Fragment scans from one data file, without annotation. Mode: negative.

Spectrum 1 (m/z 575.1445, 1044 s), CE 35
(477.1758 1000); (532.1028 594); (530.0870 588); (325.9031 303); (478.1793 184); (245.9466 157); (531.0942 92); (414.0764 81); (171.9460 67); (507.8123 54); (399.0393 51); (398.0818 48); (507.7552 45)

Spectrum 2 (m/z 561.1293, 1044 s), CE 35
(515.1227 1000); (516.1260 188)

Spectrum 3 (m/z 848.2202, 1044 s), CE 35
(626.0931 1000); (403.9678 409); (450.0612 350); (627.0963 153); (451.0668 82); (654.1763 56); (655.1828 48)

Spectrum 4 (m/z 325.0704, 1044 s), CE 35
(245.1056 1000); (246.1094 122)

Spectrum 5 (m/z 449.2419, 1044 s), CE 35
(273.1931 1000); (431.2289 458); (274.1967 114); (175.0378 89); (387.2353 87); (193.0502 83); (255.1808 80); (432.2321 68)

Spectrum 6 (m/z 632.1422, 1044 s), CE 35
(456.1088 1000); (212.0017 728); (585.9727 468); (410.0154 373); (456.0035 268); (454.9988 191); (457.1121 157); (456.9961 137); (233.9836 114); (586.9821 86); (408.9061 74); (345.1549 72); (232.8739 65); (456.9561 64); (348.0153 57); (397.1490 49)

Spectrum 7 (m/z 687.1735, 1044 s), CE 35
(477.1757 1000); (641.0891 183); (478.1793 151)

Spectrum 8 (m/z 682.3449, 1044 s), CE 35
(397.1498 1000); (398.1532 125)

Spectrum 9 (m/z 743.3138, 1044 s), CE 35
(397.1496 1000); (345.1548 333); (574.0984 221); (533.0638 161); (567.0284 147); (398.1528 124); (520.9366 96); (607.1463 88); (396.7875 80); (498.9539 55); (566.9504 43)

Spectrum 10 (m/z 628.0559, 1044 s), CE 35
(325.9031 1000); (452.0227 642); (548.0977 475); (583.1105 190); (561.1284 146); (453.0272 133); (531.0925 123); (530.0874 121); (549.1015 101); (320.0772 85); (326.9060 60); (610.0471 56); (222.8999 51)

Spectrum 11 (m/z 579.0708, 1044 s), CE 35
(533.0641 1000); (534.0140 201); (357.0321 179); (534.0674 145); (473.0431 124); (481.1322 77)

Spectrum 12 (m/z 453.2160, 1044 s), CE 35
(277.1672 1000); (385.2194 528); (233.1732 521); (435.2026 496); (175.0378 340); (407.0994 333); (391.2089 299); (332.9823 284); (322.8485 215); (333.9748 212); (358.0687 168); (212.0190 136); (331.9792 133); (278.1708 122); (409.0729 105); (385.1837 102); (386.2229 86); (234.1769 81)
